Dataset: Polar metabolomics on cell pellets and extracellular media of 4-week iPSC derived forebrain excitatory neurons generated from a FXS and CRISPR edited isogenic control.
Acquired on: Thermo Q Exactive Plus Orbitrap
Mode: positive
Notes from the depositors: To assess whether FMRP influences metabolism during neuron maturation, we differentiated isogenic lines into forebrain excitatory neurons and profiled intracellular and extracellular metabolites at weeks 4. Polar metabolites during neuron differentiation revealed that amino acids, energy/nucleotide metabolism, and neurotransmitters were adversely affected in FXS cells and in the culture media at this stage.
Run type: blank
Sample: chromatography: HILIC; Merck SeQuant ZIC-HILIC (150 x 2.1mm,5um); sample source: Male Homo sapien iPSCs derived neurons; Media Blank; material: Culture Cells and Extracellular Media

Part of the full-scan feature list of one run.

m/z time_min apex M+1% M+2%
114.092 11.38 1.2e6 - -
88.076 11.40 5.3e6 - -
123.041 11.40 1.6e6 14 -
88.076 11.45 5.4e6 - -
74.097 11.50 1.1e7 - -
115.123 11.50 1.5e6 - -
123.041 11.57 1.6e6 - -
88.076 11.60 5.5e6 - -
74.097 11.69 1.0e7 - -
123.056 11.77 2.0e6 - -
110.072 11.77 1.2e6 - -
113.108 11.81 4.4e6 - -
156.077 11.81 3.8e6 - -
87.092 11.81 1.0e6 - -
74.097 11.84 1.1e7 - -
111.092 11.84 2.5e6 - -
139.123 11.84 9.4e5 - -
88.076 11.93 5.5e6 - -
123.056 11.96 1.9e6 - -
130.159 11.96 1.6e6 - -
88.076 12.01 5.7e6 - -
100.113 12.01 1.2e6 - -
74.097 12.08 1.1e7 - -
86.097 12.08 1.9e6 - -
130.159 12.08 1.5e6 - -
128.954 12.13 1.3e6 - -
74.097 12.18 9.6e6 - -
114.092 12.18 1.3e6 - -
123.041 12.27 1.6e6 - -
88.076 12.30 5.6e6 - -
86.097 12.30 2.0e6 - -
130.159 12.30 1.4e6 - -
87.092 12.30 1.0e6 - -
233.150 12.30 9.2e5 11 -
251.160 12.32 1.3e7 10 -
156.077 12.34 3.5e6 - -
130.086 12.37 8.4e6 - -
84.081 12.37 3.3e6 - -
129.102 12.39 1.0e6 - -
156.077 12.46 4.6e6 - -
